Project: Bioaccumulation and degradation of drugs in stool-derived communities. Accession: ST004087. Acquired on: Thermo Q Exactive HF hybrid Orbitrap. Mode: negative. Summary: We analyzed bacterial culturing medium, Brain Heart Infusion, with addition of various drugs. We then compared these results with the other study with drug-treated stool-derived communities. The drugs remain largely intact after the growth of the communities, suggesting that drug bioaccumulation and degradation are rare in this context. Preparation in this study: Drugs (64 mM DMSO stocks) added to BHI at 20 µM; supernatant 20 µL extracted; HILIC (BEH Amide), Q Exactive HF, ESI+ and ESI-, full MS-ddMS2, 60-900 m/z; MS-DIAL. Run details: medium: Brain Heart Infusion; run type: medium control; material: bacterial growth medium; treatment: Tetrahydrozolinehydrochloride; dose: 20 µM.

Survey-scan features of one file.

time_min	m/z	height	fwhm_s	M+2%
3.59	111.008	2.3e5	1	-
3.61	114.933	1.8e5	23	-
3.61	111.008	2.2e5	2	-
3.65	118.050	4.7e5	7	-
3.65	112.963	1.7e5	2	-
3.66	115.920	1.4e6	9	-
3.66	112.987	1.5e5	2	-
3.66	111.008	2.1e5	2	-
3.66	112.962	1.5e5	2	-
3.67	96.969	1.1e6	2	-
3.67	113.006	1.8e5	5	-
3.67	144.923	8.4e5	8	-
3.68	128.035	1.5e6	1	-
3.69	164.956	3.3e5	33	-
3.70	112.988	1.6e5	1	-
3.72	248.960	2.0e5	19	-
3.73	275.997	1.3e5	21	-
3.74	197.963	6.0e5	19	-
3.74	118.050	4.9e5	3	-
3.74	232.944	1.3e5	22	-
3.74	116.071	1.2e6	10	-
3.74	61.987	9.1e5	2	-
3.74	146.965	7.5e5	19	-
3.74	111.008	1.8e5	5	-
3.74	299.919	1.9e5	28	-
3.77	119.946	1.5e5	12	-
3.78	102.956	1.4e5	12	-
3.79	118.050	3.9e5	2	-
